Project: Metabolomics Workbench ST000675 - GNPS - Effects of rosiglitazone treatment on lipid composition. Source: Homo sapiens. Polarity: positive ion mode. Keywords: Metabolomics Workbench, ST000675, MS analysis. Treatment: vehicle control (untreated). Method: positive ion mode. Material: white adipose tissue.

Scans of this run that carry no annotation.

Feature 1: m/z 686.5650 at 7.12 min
mz:95.0825 | int:20; mz:120.0858 | int:8; mz:121.0987 | int:11; mz:160.1175 | int:20; mz:176.1495 | int:9; mz:229.1493 | int:5; mz:265.2414 | int:11; mz:314.2560 | int:49; mz:337.2583 | int:25; mz:337.2747 | int:19; mz:338.2783 | int:88; mz:339.2881 | int:107; mz:388.2947 | int:116; mz:389.2839 | int:21; mz:390.3127 | int:27; mz:425.3876 | int:14; mz:497.4585 | int:31; mz:523.4531 | int:24; mz:651.5175 | int:93; mz:651.5458 | int:44; mz:669.5322 | int:87; mz:669.5472 | int:96; mz:686.5665 | int:999

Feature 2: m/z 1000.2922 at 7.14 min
mz:266.9980 | int:21; mz:281.0544 | int:32; mz:282.0538 | int:15; mz:309.2789 | int:41; mz:341.0169 | int:38; mz:342.0085 | int:13; mz:342.0225 | int:16; mz:343.0195 | int:17; mz:355.0692 | int:91; mz:356.0658 | int:32; mz:357.0717 | int:51; mz:371.1026 | int:80; mz:372.1009 | int:36; mz:373.0978 | int:50; mz:429.0883 | int:43; mz:430.0865 | int:45; mz:431.0905 | int:69; mz:445.1190 | int:61; mz:446.1207 | int:33; mz:447.1194 | int:35; mz:503.1165 | int:14; mz:504.0982 | int:16; mz:505.1057 | int:27; mz:521.1353 | int:13; mz:743.1933 | int:18; mz:965.2466 | int:70; mz:965.2742 | int:29; mz:1000.2883 | int:999

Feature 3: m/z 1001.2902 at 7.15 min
mz:281.0507 | int:38; mz:284.0567 | int:20; mz:297.0782 | int:22; mz:309.2794 | int:345; mz:341.0266 | int:29; mz:343.0110 | int:22; mz:355.0710 | int:69; mz:356.0663 | int:32; mz:356.0781 | int:25; mz:357.0643 | int:62; mz:358.0680 | int:28; mz:371.1035 | int:49; mz:372.0963 | int:61; mz:373.1009 | int:48; mz:374.1013 | int:21; mz:429.0833 | int:23; mz:430.0850 | int:52; mz:431.0800 | int:50; mz:445.1262 | int:30; mz:446.1184 | int:58; mz:447.1235 | int:31; mz:448.1182 | int:22; mz:503.1105 | int:18; mz:504.1118 | int:18; mz:966.2292 | int:90; mz:966.2597 | int:64; mz:966.2855 | int:26; mz:1001.2838 | int:999

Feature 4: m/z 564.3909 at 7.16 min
mz:151.0759 | int:342; mz:165.0911 | int:23; mz:177.0918 | int:106; mz:191.1072 | int:100; mz:205.1214 | int:122; mz:219.1370 | int:23; mz:415.3574 | int:999; mz:416.3672 | int:73; mz:564.3928 | int:869

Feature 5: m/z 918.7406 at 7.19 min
mz:261.2227 | int:39; mz:277.2159 | int:47; mz:465.3569 | int:55; mz:489.3508 | int:49; mz:491.3784 | int:37; mz:507.4097 | int:37; mz:529.3851 | int:58; mz:571.4740 | int:65; mz:573.4847 | int:60; mz:589.4811 | int:156; mz:603.4677 | int:46; mz:605.4730 | int:67; mz:611.4735 | int:33; mz:627.4642 | int:263; mz:725.5685 | int:32; mz:743.5916 | int:31; mz:751.5878 | int:39; mz:761.5984 | int:43; mz:765.6030 | int:106; mz:783.5989 | int:82; mz:847.6772 | int:55; mz:849.6609 | int:35; mz:849.6934 | int:102; mz:849.7245 | int:29; mz:865.6912 | int:320; mz:883.7034 | int:500; mz:901.7075 | int:42; mz:918.7343 | int:999

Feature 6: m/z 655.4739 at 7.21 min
mz:393.0948 | int:11; mz:469.1095 | int:9; mz:526.1885 | int:18; mz:581.2474 | int:17; mz:582.2482 | int:115; mz:637.5581 | int:54; mz:638.3105 | int:370; mz:655.4687 | int:999

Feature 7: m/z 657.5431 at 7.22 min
mz:165.0910 | int:32; mz:205.1260 | int:8; mz:281.0118 | int:8; mz:309.0474 | int:10; mz:309.0591 | int:18; mz:342.3197 | int:14; mz:384.2932 | int:9; mz:411.3100 | int:10; mz:412.3148 | int:9; mz:429.3795 | int:153; mz:447.3892 | int:24; mz:457.4005 | int:10; mz:499.4603 | int:6; mz:524.4814 | int:40; mz:550.4908 | int:9; mz:551.4969 | int:20; mz:579.3199 | int:9; mz:589.5058 | int:30; mz:592.3753 | int:55; mz:607.5088 | int:64; mz:621.5281 | int:87; mz:622.4282 | int:24; mz:622.5530 | int:7; mz:639.4677 | int:7; mz:639.5384 | int:178; mz:640.3242 | int:45; mz:640.4282 | int:16; mz:657.5486 | int:999

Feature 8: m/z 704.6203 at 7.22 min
mz:70.0673 | int:8; mz:88.0771 | int:69; mz:88.1137 | int:394; mz:184.0770 | int:27; mz:563.5445 | int:105; mz:605.3214 | int:24; mz:704.6099 | int:999

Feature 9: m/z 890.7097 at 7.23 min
mz:277.2151 | int:418; mz:283.2638 | int:105; mz:309.2823 | int:111; mz:351.2530 | int:112; mz:543.4383 | int:136; mz:545.4602 | int:325; mz:547.4774 | int:180; mz:559.4404 | int:116; mz:561.4528 | int:999; mz:563.4660 | int:166; mz:571.4714 | int:123; mz:573.4131 | int:212; mz:575.5096 | int:129; mz:587.4669 | int:107; mz:601.4374 | int:114; mz:601.5177 | int:206; mz:603.5319 | int:124; mz:609.5269 | int:144; mz:611.4766 | int:437; mz:613.5104 | int:110; mz:617.4500 | int:228; mz:627.4659 | int:761; mz:837.6577 | int:280; mz:839.6672 | int:695; mz:855.6656 | int:717; mz:855.6943 | int:107; mz:872.6707 | int:317; mz:873.6870 | int:191

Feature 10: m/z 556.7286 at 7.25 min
mz:69.0692 | int:22; mz:121.1076 | int:22; mz:133.0880 | int:54; mz:135.1159 | int:35; mz:211.2097 | int:48; mz:257.2079 | int:159; mz:257.2195 | int:64; mz:257.2431 | int:21; mz:283.2264 | int:180; mz:285.2188 | int:34; mz:285.2486 | int:279; mz:311.2589 | int:180; mz:313.2742 | int:258; mz:339.2916 | int:115; mz:371.2298 | int:310; mz:483.2967 | int:29; mz:489.4637 | int:28; mz:493.5197 | int:88; mz:503.5139 | int:30; mz:507.5027 | int:60; mz:521.4559 | int:999; mz:521.5009 | int:139; mz:523.4717 | int:45; mz:538.5444 | int:131; mz:539.4291 | int:77; mz:539.4816 | int:92; mz:539.5078 | int:62; mz:539.5287 | int:38

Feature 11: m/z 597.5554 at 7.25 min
mz:299.2581 | int:150; mz:300.2625 | int:147; mz:337.2738 | int:114; mz:338.2786 | int:144; mz:562.4920 | int:999; mz:580.5012 | int:35

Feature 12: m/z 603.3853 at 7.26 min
mz:88.1171 | int:126; mz:554.4692 | int:554; mz:586.4740 | int:366; mz:586.4944 | int:999

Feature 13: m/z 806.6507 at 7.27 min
mz:184.0727 | int:64; mz:197.1180 | int:13; mz:227.1272 | int:21; mz:362.2779 | int:14; mz:445.3228 | int:13; mz:489.3524 | int:16; mz:491.3700 | int:20; mz:505.3320 | int:12; mz:507.3665 | int:111; mz:509.3829 | int:92; mz:515.3636 | int:25; mz:523.4716 | int:12; mz:533.3445 | int:24; mz:533.3735 | int:69; mz:535.3959 | int:27; mz:573.4863 | int:25; mz:575.5111 | int:47; mz:601.5201 | int:59; mz:617.5153 | int:31; mz:664.4622 | int:14; mz:665.5756 | int:14; mz:771.5906 | int:57; mz:771.6196 | int:113; mz:788.6311 | int:40; mz:789.5840 | int:28; mz:789.6159 | int:45; mz:789.6591 | int:20; mz:806.6431 | int:999

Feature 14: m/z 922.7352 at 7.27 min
mz:467.3686 | int:35; mz:491.3763 | int:37; mz:505.3726 | int:36; mz:531.4123 | int:40; mz:547.4711 | int:42; mz:575.5037 | int:94; mz:589.4911 | int:44; mz:591.5005 | int:47; mz:595.4742 | int:31; mz:605.4704 | int:31; mz:613.4821 | int:81; mz:631.4885 | int:94; mz:649.4784 | int:31; mz:745.6129 | int:33; mz:755.6254 | int:53; mz:769.6296 | int:51; mz:787.6450 | int:106; mz:851.7026 | int:59; mz:851.7349 | int:30; mz:853.7255 | int:52; mz:869.7208 | int:362; mz:887.6879 | int:48; mz:887.7364 | int:186; mz:904.6700 | int:37; mz:904.7160 | int:31; mz:905.7202 | int:65; mz:905.7590 | int:34; mz:922.7471 | int:999

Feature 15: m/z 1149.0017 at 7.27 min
mz:261.2278 | int:49; mz:285.2422 | int:77; mz:313.2820 | int:106; mz:335.2643 | int:75; mz:337.2727 | int:37; mz:339.2970 | int:75; mz:515.3967 | int:139; mz:515.4207 | int:91; mz:523.4620 | int:70; mz:523.4798 | int:23; mz:532.4498 | int:259; mz:547.4737 | int:95; mz:558.5142 | int:265; mz:573.4843 | int:616; mz:582.5119 | int:135; mz:591.4971 | int:220; mz:599.5000 | int:100; mz:607.3055 | int:101; mz:608.5176 | int:999; mz:608.5583 | int:25; mz:617.5130 | int:152; mz:634.5093 | int:103; mz:634.5300 | int:26; mz:634.5516 | int:77; mz:1149.0029 | int:35

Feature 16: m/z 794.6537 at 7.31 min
mz:211.1343 | int:22; mz:239.1283 | int:53; mz:465.3466 | int:13; mz:477.3700 | int:17; mz:493.3571 | int:13; mz:495.3698 | int:158; mz:497.3896 | int:18; mz:503.3730 | int:166; mz:505.3768 | int:17; mz:509.3862 | int:23; mz:521.3853 | int:325; mz:523.4002 | int:82; mz:531.4201 | int:19; mz:538.4113 | int:22; mz:549.4190 | int:60; mz:549.4868 | int:129; mz:575.4991 | int:27; mz:577.5202 | int:49; mz:589.4845 | int:21; mz:601.5426 | int:16; mz:609.5666 | int:17; mz:653.5471 | int:25; mz:699.2759 | int:34; mz:759.6137 | int:466; mz:776.6344 | int:46; mz:777.6165 | int:75; mz:777.6459 | int:35; mz:794.6495 | int:999

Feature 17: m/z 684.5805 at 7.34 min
mz:161.1352 | int:28; mz:293.2269 | int:36; mz:295.2457 | int:47; mz:311.2410 | int:39; mz:313.2525 | int:99; mz:337.2747 | int:999; mz:339.2906 | int:467; mz:385.2761 | int:77; mz:387.2888 | int:160; mz:411.3137 | int:66; mz:439.3407 | int:51; mz:467.3703 | int:38; mz:467.3858 | int:21; mz:495.4449 | int:47; mz:649.5242 | int:172; mz:667.5305 | int:351

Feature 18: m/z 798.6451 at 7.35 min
mz:155.1080 | int:11; mz:279.2333 | int:17; mz:309.2805 | int:39; mz:313.2701 | int:14; mz:365.2344 | int:20; mz:371.3208 | int:10; mz:395.2451 | int:26; mz:467.3733 | int:342; mz:479.3706 | int:30; mz:483.3645 | int:10; mz:491.3717 | int:58; mz:493.3911 | int:15; mz:499.3719 | int:10; mz:501.3668 | int:10; mz:503.3687 | int:12; mz:507.3670 | int:236; mz:549.4951 | int:24; mz:575.5022 | int:24; mz:577.4821 | int:14; mz:591.5004 | int:139; mz:621.4729 | int:35; mz:635.4744 | int:18; mz:657.5824 | int:47; mz:729.5989 | int:15; mz:763.6112 | int:173; mz:780.6319 | int:27; mz:781.6170 | int:28; mz:798.6455 | int:999

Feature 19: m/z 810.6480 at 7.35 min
mz:184.0753 | int:15; mz:313.2824 | int:16; mz:445.3321 | int:15; mz:467.3767 | int:23; mz:477.3527 | int:20; mz:479.3748 | int:32; mz:491.3937 | int:13; mz:495.4005 | int:16; mz:505.3806 | int:14; mz:511.3623 | int:50; mz:519.3685 | int:19; mz:537.3792 | int:202; mz:539.3989 | int:83; mz:549.4891 | int:143; mz:565.4112 | int:32; mz:575.5021 | int:56; mz:577.5215 | int:21; mz:601.5250 | int:17; mz:603.5342 | int:15; mz:625.5226 | int:32; mz:727.5692 | int:23; mz:727.5927 | int:50; mz:757.5999 | int:13; mz:759.6219 | int:21; mz:775.6086 | int:42; mz:792.6233 | int:21; mz:793.6267 | int:66; mz:810.6458 | int:999

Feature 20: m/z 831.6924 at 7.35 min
mz:184.0742 | int:212; mz:313.2763 | int:8; mz:480.3666 | int:10; mz:513.3691 | int:8; mz:531.3326 | int:8; mz:532.3791 | int:5; mz:535.3793 | int:5; mz:549.4089 | int:8; mz:552.5124 | int:22; mz:560.3746 | int:8; mz:578.5176 | int:8; mz:602.5317 | int:8; mz:615.4588 | int:6; mz:646.6046 | int:13; mz:658.4777 | int:9; mz:771.5772 | int:10; mz:773.6279 | int:26; mz:778.5950 | int:10; mz:785.6238 | int:23; mz:796.6398 | int:28; mz:813.5911 | int:20; mz:813.6566 | int:23; mz:814.5616 | int:7; mz:814.6003 | int:30; mz:831.6843 | int:999

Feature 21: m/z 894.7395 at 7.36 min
mz:261.2227 | int:24; mz:313.2750 | int:31; mz:463.3426 | int:71; mz:467.3751 | int:103; mz:475.3432 | int:25; mz:489.3551 | int:52; mz:503.3728 | int:143; mz:507.4037 | int:66; mz:547.4728 | int:150; mz:563.4745 | int:36; mz:565.4758 | int:20; mz:569.4583 | int:55; mz:573.4916 | int:49; mz:585.4514 | int:107; mz:589.4847 | int:34; mz:603.4660 | int:51; mz:613.4772 | int:26; mz:713.5814 | int:23; mz:717.5617 | int:29; mz:727.5876 | int:60; mz:741.6095 | int:99; mz:745.6017 | int:45; mz:759.6142 | int:118; mz:823.6840 | int:90; mz:825.7001 | int:441; mz:841.6904 | int:260; mz:859.6888 | int:26; mz:894.7402 | int:999

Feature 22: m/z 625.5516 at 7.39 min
mz:59.0643 | int:215; mz:211.2085 | int:37; mz:245.2277 | int:59; mz:263.2350 | int:65; mz:264.2416 | int:68; mz:325.2438 | int:46; mz:327.2549 | int:655; mz:328.2566 | int:695; mz:339.2881 | int:39; mz:353.2713 | int:185; mz:354.2734 | int:259; mz:379.2867 | int:456; mz:380.2891 | int:553; mz:381.3082 | int:91; mz:382.3048 | int:114; mz:407.3164 | int:384; mz:408.3200 | int:847; mz:410.3375 | int:61; mz:438.3668 | int:82; mz:464.3836 | int:51; mz:492.4124 | int:39; mz:519.4450 | int:152; mz:520.4487 | int:999; mz:547.4792 | int:51; mz:548.4764 | int:545; mz:590.5110 | int:99; mz:608.5005 | int:88; mz:623.5341 | int:51

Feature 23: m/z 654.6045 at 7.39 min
mz:59.0617 | int:22; mz:88.0776 | int:95; mz:88.1139 | int:826; mz:121.0993 | int:24; mz:339.2900 | int:74; mz:409.3004 | int:32; mz:453.4309 | int:46; mz:525.1915 | int:86; mz:581.2537 | int:386; mz:619.5073 | int:40; mz:619.5252 | int:167; mz:619.5463 | int:80; mz:637.3063 | int:688; mz:637.3512 | int:27; mz:637.5282 | int:88; mz:654.5969 | int:999

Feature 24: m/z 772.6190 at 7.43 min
mz:184.0746 | int:112; mz:481.3526 | int:14; mz:523.4696 | int:29; mz:615.4872 | int:10; mz:631.5675 | int:427; mz:737.6228 | int:11; mz:754.6130 | int:15; mz:772.6189 | int:999

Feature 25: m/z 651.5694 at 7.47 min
mz:59.0633 | int:999; mz:237.2214 | int:62; mz:245.2391 | int:37; mz:263.2394 | int:101; mz:264.2379 | int:61; mz:353.2722 | int:594; mz:354.2730 | int:785; mz:379.2872 | int:735; mz:380.2891 | int:874; mz:382.3023 | int:55; mz:407.3192 | int:77; mz:408.3185 | int:103; mz:436.3634 | int:52; mz:464.3904 | int:80; mz:490.3961 | int:77; mz:518.4334 | int:51; mz:546.4633 | int:232; mz:573.5033 | int:89; mz:574.4904 | int:871; mz:616.5036 | int:35; mz:634.5162 | int:319

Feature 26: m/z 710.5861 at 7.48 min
mz:365.3009 | int:45; mz:387.3028 | int:73; mz:389.3067 | int:94; mz:411.3192 | int:63; mz:412.2943 | int:32; mz:437.3289 | int:346; mz:439.3082 | int:33; mz:439.3444 | int:96; mz:440.1932 | int:33; mz:465.3229 | int:44; mz:465.3586 | int:83; mz:467.3691 | int:125; mz:493.3809 | int:88; mz:497.2719 | int:134; mz:521.4556 | int:99; mz:549.4952 | int:145; mz:552.3347 | int:31; mz:553.3370 | int:137; mz:576.5077 | int:63; mz:577.5081 | int:67; mz:591.4927 | int:32; mz:608.3821 | int:57; mz:608.3983 | int:33; mz:609.3862 | int:85; mz:665.4570 | int:232; mz:675.5185 | int:27; mz:693.5488 | int:147; mz:710.5859 | int:999

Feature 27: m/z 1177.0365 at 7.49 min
mz:311.2579 | int:39; mz:313.2716 | int:228; mz:337.2773 | int:155; mz:549.4886 | int:303; mz:575.5052 | int:473; mz:584.5180 | int:164; mz:584.5499 | int:47; mz:593.5176 | int:95; mz:610.5400 | int:999; mz:1177.0388 | int:126

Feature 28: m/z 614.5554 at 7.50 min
mz:264.2402 | int:28; mz:313.2704 | int:59; mz:314.2802 | int:134; mz:315.2795 | int:216; mz:316.2831 | int:146; mz:317.2863 | int:58; mz:337.2725 | int:35; mz:338.2752 | int:109; mz:339.2792 | int:195; mz:340.2824 | int:194; mz:341.2924 | int:87; mz:342.2951 | int:23; mz:577.5084 | int:122; mz:578.5092 | int:91; mz:579.5169 | int:999; mz:597.3907 | int:21; mz:597.5303 | int:46; mz:614.5547 | int:672

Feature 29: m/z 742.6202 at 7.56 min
mz:184.0784 | int:34; mz:215.1251 | int:102; mz:311.2587 | int:44; mz:313.2607 | int:26; mz:313.2677 | int:40; mz:313.2852 | int:34; mz:409.3022 | int:65; mz:411.3155 | int:61; mz:437.3317 | int:42; mz:443.3395 | int:63; mz:469.3571 | int:269; mz:471.3751 | int:165; mz:493.3910 | int:33; mz:497.3884 | int:111; mz:549.4956 | int:460; mz:601.5003 | int:24; mz:601.5159 | int:37; mz:601.5419 | int:49; mz:611.4933 | int:49; mz:616.5085 | int:25; mz:627.5273 | int:125; mz:682.4807 | int:52; mz:707.5594 | int:26; mz:707.5833 | int:106; mz:707.6066 | int:79; mz:725.5037 | int:27; mz:725.5892 | int:40; mz:742.6210 | int:999

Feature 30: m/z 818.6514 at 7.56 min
mz:184.0697 | int:58; mz:185.0795 | int:21; mz:501.3561 | int:17; mz:503.3680 | int:14; mz:519.3693 | int:54; mz:521.3876 | int:70; mz:521.4504 | int:26; mz:523.3569 | int:42; mz:545.3502 | int:55; mz:545.3774 | int:194; mz:545.4038 | int:30; mz:547.3967 | int:68; mz:549.4907 | int:29; mz:573.4989 | int:47; mz:575.5085 | int:157; mz:577.5002 | int:18; mz:577.5278 | int:16; mz:589.4752 | int:30; mz:601.5176 | int:28; mz:633.5850 | int:162; mz:731.5811 | int:16; mz:767.6112 | int:21; mz:783.5888 | int:21; mz:783.6072 | int:29; mz:800.6300 | int:17; mz:801.5866 | int:32; mz:801.6447 | int:39; mz:818.6506 | int:999
